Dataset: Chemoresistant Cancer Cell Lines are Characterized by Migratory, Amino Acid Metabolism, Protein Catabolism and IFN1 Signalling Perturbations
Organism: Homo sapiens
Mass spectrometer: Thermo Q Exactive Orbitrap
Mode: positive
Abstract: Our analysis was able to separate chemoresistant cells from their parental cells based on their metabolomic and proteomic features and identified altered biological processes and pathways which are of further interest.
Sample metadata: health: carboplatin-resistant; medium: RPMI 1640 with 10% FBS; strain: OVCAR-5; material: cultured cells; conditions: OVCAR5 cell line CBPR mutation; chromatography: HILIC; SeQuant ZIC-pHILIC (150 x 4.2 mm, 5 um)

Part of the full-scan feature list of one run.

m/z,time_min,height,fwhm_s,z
128.9376,15.62,1.5e6,4,-
692.8039,15.62,1.3e6,7,-
754.8037,15.62,1.2e6,5,-
462.8388,15.62,1.2e6,5,-
1026.7330,15.62,1.1e6,7,-
860.7732,15.62,1.0e6,4,-
275.9506,15.62,8.3e5,6,-
796.7689,15.62,7.2e5,4,-
315.9421,15.62,5.7e5,5,-
920.7713,15.63,2.7e6,5,-
1004.7530,15.63,2.6e6,5,-
1088.7353,15.63,1.6e6,6,-
1110.7169,15.63,1.6e6,5,-
922.7692,15.63,1.5e6,5,-
838.7860,15.63,1.4e6,5,-
942.7516,15.63,1.4e6,6,-
787.8008,15.63,1.3e6,5,-
1194.7026,15.63,1.2e6,5,-
252.8449,15.63,1.1e6,5,-
829.7906,15.63,1.1e6,5,-
745.8091,15.63,1.1e6,5,-
566.8053,15.63,1.0e6,5,-
1090.7336,15.63,1.0e6,7,-
1006.7540,15.63,9.6e5,7,-
546.8216,15.63,7.8e5,4,-
661.8271,15.63,7.5e5,5,-
650.7862,15.63,6.9e5,4,-
1172.7133,15.63,6.5e5,5,-
349.9561,15.65,1.0e6,16,-
1112.7192,15.65,9.6e5,5,-
712.7869,15.65,8.8e5,5,-
818.8001,15.65,8.6e5,9,-
734.8199,15.65,8.5e5,5,-
944.7595,15.65,8.0e5,5,-
250.8470,15.65,7.9e5,5,-
696.8532,15.65,7.8e5,6,-
955.7638,15.65,7.3e5,5,-
703.8186,15.65,6.5e5,6,-
902.7848,15.65,6.1e5,4,-
128.9174,15.65,6.0e5,8,-
128.9698,15.66,3.2e6,9,-
128.9405,15.66,1.7e6,13,-
612.8722,15.66,9.5e5,34,-
144.9665,15.66,9.5e5,9,-
347.9576,15.66,8.9e5,10,-
404.8869,15.66,6.5e5,28,-
331.9317,15.68,1.1e6,9,-
198.0852,15.68,1.1e6,13,-
265.9600,15.68,7.3e5,8,-
156.0838,15.68,5.9e5,5,-
823.7970,15.68,5.9e5,30,-
437.8963,15.68,5.4e5,8,-
159.0764,15.69,2.1e6,12,-
261.0232,15.69,2.0e6,10,-
373.7339,15.69,9.2e5,14,-
413.8610,15.69,9.1e5,5,-
886.7962,15.69,8.1e5,5,-
393.9324,15.69,7.8e5,5,-
217.9986,15.69,6.3e5,18,-
342.8863,15.71,9.5e5,18,-
539.9159,15.71,9.3e5,11,-
874.3026,15.71,7.8e5,9,-
159.9960,15.71,6.6e5,15,-
199.0442,15.71,6.3e5,10,-
128.9636,15.72,2.6e6,47,-
999.7761,15.72,1.7e6,22,-
128.9740,15.72,1.6e6,7,-
1105.7387,15.72,1.5e6,25,-
144.9934,15.72,1.5e6,10,-
1242.7048,15.72,1.4e6,28,-
465.8867,15.72,1.3e6,39,-
703.4986,15.72,1.1e6,19,-
1138.7400,15.72,8.4e5,27,-
98.3105,15.72,7.8e5,30,-
1200.7257,15.72,7.1e5,25,-
346.9313,15.72,6.1e5,15,-
296.9359,15.72,6.1e5,28,-
152.9485,15.74,3.1e6,33,-
717.8330,15.74,2.1e6,29,-
528.8885,15.74,1.7e6,36,-
233.9274,15.74,5.6e5,24,-
611.8690,15.75,1.7e6,33,-
1063.7499,15.75,1.7e6,24,-
145.0014,15.75,1.6e6,14,-
341.8856,15.75,1.4e6,34,-
146.9586,15.75,6.4e5,8,-
128.9364,15.77,2.8e6,6,-
105.0425,15.77,2.5e6,41,-
128.9434,15.77,2.3e6,22,-
853.7932,15.77,2.0e6,24,-
979.7673,15.77,1.7e6,22,1
1147.7305,15.77,1.7e6,22,-
1189.7215,15.77,1.4e6,19,-
398.8851,15.77,1.3e6,32,-
748.8313,15.77,9.1e5,8,-
727.8206,15.78,2.1e6,32,-
1115.7609,15.78,1.3e6,23,-
404.2329,15.78,1.2e6,43,-
801.3131,15.78,1.1e6,35,-
128.9136,15.78,8.9e5,27,-
790.8219,15.78,8.8e5,24,-
466.8879,15.78,7.8e5,37,-
581.8376,15.78,7.8e5,5,-
1180.7063,15.78,7.7e5,21,-
318.8851,15.78,7.6e5,24,-
622.3578,15.78,6.8e5,9,-
770.3140,15.78,6.0e5,14,-
873.8033,15.80,3.1e6,28,-
928.7565,15.80,1.3e6,24,-
759.3217,15.80,1.2e6,13,-
916.2975,15.80,9.7e5,12,-
359.9224,15.80,9.7e5,17,-
447.8504,15.80,8.6e5,20,-
363.2444,15.80,8.1e5,37,-
173.0787,15.80,5.8e5,28,-
128.9614,15.81,2.4e6,45,-
695.8507,15.81,2.1e6,34,-
633.8504,15.81,1.9e6,34,-
146.0272,15.81,1.2e6,23,-
706.3398,15.81,1.1e6,27,-
360.9233,15.81,7.4e5,39,-
896.2858,15.81,6.9e5,11,-
114.5308,15.81,5.5e5,26,-
926.7855,15.83,3.0e6,27,-
831.8124,15.83,3.0e6,29,1
1158.7235,15.83,2.4e6,28,1
769.8105,15.83,2.4e6,26,-
685.8292,15.83,2.1e6,24,-
1231.7127,15.83,1.2e6,23,-
382.9048,15.83,1.1e6,36,-
720.7751,15.83,9.8e5,25,-
550.8710,15.83,9.5e5,32,-
209.9726,15.83,7.3e5,26,-
1137.2432,15.83,7.0e5,15,2
812.3031,15.83,6.5e5,16,-
186.9567,15.83,5.8e5,14,-
572.8519,15.83,5.8e5,18,-
875.7754,15.83,5.8e5,13,-
674.8380,15.84,3.5e6,28,-
789.8208,15.84,3.4e6,27,-
1198.7438,15.84,2.2e6,32,-
947.7961,15.84,1.2e6,24,-
86.5364,15.84,7.3e5,15,-
980.2682,15.84,7.2e5,6,-
663.8477,15.86,3.3e6,32,-
1074.7405,15.86,2.4e6,29,-
1010.7677,15.86,2.3e6,29,-
636.7921,15.86,1.8e6,29,-
1094.7495,15.86,1.7e6,24,1
1041.7675,15.86,1.4e6,20,-
790.3225,15.86,1.2e6,20,-
161.1285,15.86,1.2e6,16,-
190.9540,15.86,1.1e6,46,-
1262.7138,15.86,1.0e6,12,-
958.2857,15.86,9.6e5,24,-
696.8152,15.86,7.9e5,15,-
144.9667,15.86,7.6e5,8,-
464.8576,15.86,5.4e5,24,-
621.8563,15.87,2.9e6,29,-
698.7935,15.87,2.5e6,31,-
590.8571,15.87,1.6e6,33,-
154.9468,15.87,1.5e6,34,-
1178.7325,15.87,1.3e6,28,-
948.7768,15.87,1.1e6,7,-
88.9790,15.87,9.2e5,20,-
664.3494,15.87,7.1e5,26,-
801.8144,15.89,2.6e6,25,-
990.7586,15.89,2.3e6,30,-
895.7854,15.89,1.9e6,26,-
275.9139,15.89,1.6e6,33,-
320.9046,15.89,1.0e6,28,-
170.9503,15.89,1.0e6,34,-
634.8524,15.89,1.0e6,31,-
885.2955,15.89,9.8e5,27,-
1053.2605,15.89,9.7e5,15,-
1167.7381,15.89,8.8e5,16,-
443.9052,15.89,8.4e5,34,-
160.1810,15.89,5.9e5,23,-
665.8206,15.89,5.4e5,20,-
614.8104,15.90,2.9e6,32,-
549.8692,15.90,1.6e6,38,-
658.7754,15.90,1.3e6,30,-
782.7744,15.90,1.2e6,28,-
864.7889,15.90,1.1e6,15,-
844.7741,15.90,1.1e6,25,-
1116.7458,15.90,9.7e5,29,-
1064.2560,15.90,8.3e5,5,-
404.7338,15.90,7.0e5,45,-
811.8025,15.92,2.0e6,27,-
969.2763,15.92,1.0e6,28,2
780.8033,15.92,9.9e5,5,-
718.8330,15.92,9.2e5,9,-
1096.7236,15.92,7.7e5,24,-
380.9264,15.92,6.5e5,31,-
393.8642,15.92,6.3e5,16,-
486.8385,15.93,3.0e6,34,-
1021.7592,15.93,2.1e6,24,-
957.7842,15.93,1.8e6,28,-
779.8329,15.93,1.6e6,33,-
147.9982,15.93,1.2e6,36,-
